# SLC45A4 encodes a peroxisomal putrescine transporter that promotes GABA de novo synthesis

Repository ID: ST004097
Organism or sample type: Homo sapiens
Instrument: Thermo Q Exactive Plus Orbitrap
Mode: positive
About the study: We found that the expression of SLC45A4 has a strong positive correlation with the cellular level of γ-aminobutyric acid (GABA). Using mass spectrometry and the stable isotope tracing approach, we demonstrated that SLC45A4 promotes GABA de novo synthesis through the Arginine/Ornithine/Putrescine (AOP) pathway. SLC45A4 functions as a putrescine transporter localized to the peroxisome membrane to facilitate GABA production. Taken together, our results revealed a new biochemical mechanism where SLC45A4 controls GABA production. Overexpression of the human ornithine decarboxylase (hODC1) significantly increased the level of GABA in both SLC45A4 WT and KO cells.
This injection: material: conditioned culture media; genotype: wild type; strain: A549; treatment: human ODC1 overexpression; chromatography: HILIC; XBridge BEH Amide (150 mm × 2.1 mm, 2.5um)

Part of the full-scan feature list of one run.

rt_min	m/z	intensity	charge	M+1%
7.49	360.223	3.8e4	-	-
7.50	157.050	5.7e4	-	-
7.50	393.265	4.7e4	-	-
7.50	227.089	4.1e4	-	-
7.50	459.304	4.0e4	-	-
7.50	505.161	6.5e4	-	-
7.50	181.139	4.9e4	-	-
7.51	362.226	2.0e5	-	-
7.51	205.130	1.1e5	-	-
7.51	253.044	8.5e4	-	-
7.51	459.017	8.0e4	-	-
7.51	420.280	7.8e4	-	-
7.51	378.092	6.6e4	-	-
7.51	240.180	5.9e4	-	-
7.51	129.066	5.3e4	-	-
7.51	296.170	4.8e4	-	-
7.51	245.044	4.2e4	-	-
7.51	392.264	3.9e4	-	-
7.51	437.035	1.0e5	-	-
7.51	252.189	4.8e4	-	-
7.51	244.264	4.7e4	-	-
7.51	389.258	4.1e4	-	-
7.51	123.081	4.1e4	-	-
7.52	146.118	1.2e5	-	-
7.52	217.107	8.4e4	-	-
7.52	415.278	4.9e4	-	-
7.52	293.146	4.1e4	-	-
7.52	187.030	3.9e4	-	-
7.52	213.160	3.8e4	-	-
7.52	288.290	1.7e5	-	-
7.52	315.128	1.2e5	-	-
7.52	393.103	5.8e4	-	-
7.52	540.330	5.2e4	-	-
7.52	371.047	4.9e4	-	-
7.52	342.212	4.3e4	-	-
7.52	350.327	4.1e4	-	-
7.52	156.077	4.0e4	-	-
7.52	394.353	3.9e4	-	-
7.53	359.091	2.2e5	-	-
7.53	290.966	1.6e5	-	-
7.53	354.113	1.2e5	-	-
7.53	252.095	5.8e4	-	-
7.53	331.092	5.8e4	-	-
7.53	628.383	5.4e4	-	-
7.53	264.144	5.3e4	-	-
7.53	584.356	4.9e4	-	-
7.53	310.222	4.6e4	-	-
7.53	438.379	4.2e4	-	-
7.54	207.014	8.7e4	-	-
7.54	252.171	7.4e4	-	-
7.54	149.083	7.5e4	-	-
7.54	170.056	5.9e4	-	-
7.54	224.186	5.2e4	-	-
7.54	230.140	4.4e4	-	-
7.54	154.102	4.3e4	-	-
7.55	192.044	8.6e4	-	-
7.55	527.143	5.0e4	-	-
7.55	116.082	4.6e4	-	-
7.55	180.095	4.3e4	-	-
7.55	326.217	4.0e4	-	-
7.56	76.076	4.1e4	-	-
7.57	197.128	3.9e4	-	-
7.57	147.134	1.6e5	-	-
7.57	130.004	5.8e4	-	-
7.57	353.075	4.3e4	-	-
7.58	209.173	4.4e4	-	-
7.58	380.254	4.4e4	-	-
7.58	268.175	3.8e4	-	-
7.58	401.207	1.3e5	-	-
7.58	217.106	1.0e5	-	-
7.58	184.133	4.4e4	-	-
7.58	203.092	3.9e4	-	-
7.58	84.056	3.8e4	-	-
7.58	123.085	3.7e4	-	-
7.59	140.057	6.1e4	-	-
7.59	430.265	4.1e4	-	-
7.60	415.278	4.7e4	-	-
7.60	360.223	4.0e4	-	-
7.60	128.071	3.7e4	-	-
7.61	205.143	3.8e4	-	-
7.61	181.134	4.1e4	-	-
7.61	459.304	3.8e4	-	-
7.61	278.131	3.8e4	-	-
7.64	256.263	3.9e4	-	-
7.64	350.045	5.3e4	-	-
7.67	217.107	9.0e4	-	-
7.68	259.154	7.6e4	-	-
7.69	206.129	3.9e4	-	-
7.70	680.443	3.8e4	-	-
7.70	198.149	3.8e4	-	-
7.71	279.074	4.0e4	-	-
7.71	247.227	3.9e4	-	-
7.72	182.978	2.1e5	-	-
7.73	225.148	4.2e4	-	-
7.74	150.014	6.5e4	-	-
7.78	163.983	5.1e4	-	-
7.79	168.077	4.2e4	-	-
7.79	160.133	4.6e4	-	-
7.84	134.064	1.3e5	-	-
7.86	116.035	8.5e4	-	-
7.87	208.935	4.7e4	-	-
7.88	194.997	3.8e4	-	-
7.90	276.950	4.1e4	-	-
7.90	207.018	3.8e4	-	-
7.92	160.062	3.8e4	-	-
7.92	203.092	4.1e4	-	-
7.98	258.110	8.2e4	-	-
8.02	254.005	1.7e5	-	-
8.03	230.989	1.2e5	-	-
8.03	415.278	4.1e4	-	-
8.04	232.023	5.9e4	-	-
8.05	217.106	1.0e5	-	-
8.06	225.052	1.5e5	-	-
8.09	259.105	3.9e4	-	-
8.11	182.123	1.1e5	-	-
8.11	296.100	6.1e4	-	-
8.12	242.100	3.9e4	-	-
8.12	249.050	1.2e5	-	-
8.12	385.090	7.2e4	-	-
8.15	207.124	3.8e4	-	-
8.16	233.005	3.8e4	-	-
8.19	217.107	9.2e4	-	-
8.20	241.116	4.3e4	-	-
8.20	198.185	3.9e4	-	-
8.20	338.108	4.6e4	-	-
8.27	564.359	4.3e4	-	-
8.27	273.167	4.2e4	-	-
8.27	262.113	3.8e4	-	-
8.28	230.175	3.9e4	-	-
8.29	481.317	4.1e4	-	-
8.31	170.137	6.4e4	-	-
8.33	628.383	6.5e4	2	68
8.33	584.357	5.9e4	-	-
8.34	197.968	6.0e4	-	-
8.35	694.422	4.6e4	-	-
8.35	496.304	4.0e4	-	-
8.35	168.946	3.8e4	-	-
8.35	606.370	7.1e4	2	56
8.35	650.396	6.8e4	-	-
8.35	672.409	4.2e4	-	-
8.36	185.165	4.5e4	-	-
8.38	540.330	6.8e4	-	-
8.38	178.059	5.5e4	-	-
8.38	322.213	4.2e4	-	-
8.38	205.033	7.0e4	-	-
8.39	217.106	1.2e5	-	-
8.41	220.044	6.1e4	-	-
8.41	261.131	4.7e4	-	-
8.42	562.343	8.0e4	-	-
8.42	177.038	8.3e4	-	-
8.44	297.057	1.7e5	-	-
8.44	309.217	4.7e4	-	-
8.46	203.934	7.6e4	-	-
8.46	318.264	4.5e4	-	-
8.46	275.110	4.2e4	-	-
8.46	451.288	4.1e4	-	-
8.47	228.983	5.1e4	-	-
8.47	152.203	4.1e4	-	-
8.47	319.039	7.5e4	-	-
8.47	584.858	4.2e4	-	-
8.47	108.056	4.0e4	-	-
8.48	323.197	3.8e4	-	-
8.52	280.954	5.7e4	-	-
8.53	94.066	4.3e4	-	-
8.53	113.054	3.9e4	-	-
8.53	180.978	5.0e4	-	-
8.60	226.165	4.4e4	-	-
8.63	163.983	3.8e4	-	-
8.65	119.086	4.0e4	-	-
8.66	115.123	6.1e4	-	-
8.67	184.889	8.2e4	-	-
8.67	200.034	3.8e4	-	-
8.68	158.137	1.8e5	-	-
8.68	144.928	6.8e4	-	-
8.68	213.153	4.5e4	-	-
8.70	268.176	4.0e4	-	-
8.71	127.123	4.1e4	-	-
8.72	173.129	5.0e4	-	-
8.72	217.106	9.8e4	-	-
8.74	119.086	4.4e4	-	-
8.74	446.260	4.0e4	-	-
8.75	87.067	8.2e4	-	-
8.76	227.034	5.4e4	-	-
8.76	224.018	4.4e4	-	-
8.76	298.150	4.4e4	-	-
8.76	113.054	3.9e4	-	-
8.76	361.059	1.8e5	-	-
8.76	313.931	1.0e5	-	-
8.76	140.057	6.9e4	-	-
8.76	268.010	5.2e4	-	-
8.76	379.076	4.7e4	-	-
8.76	193.028	4.6e4	-	-
8.77	181.139	6.0e4	-	-
8.77	153.077	4.6e4	-	-
8.77	110.072	1.5e5	-	-
8.77	76.076	4.2e4	-	-
8.78	383.041	8.7e4	-	-
8.78	171.076	8.5e4	-	-
8.78	117.066	6.8e4	-	-
8.78	333.060	6.4e4	-	-
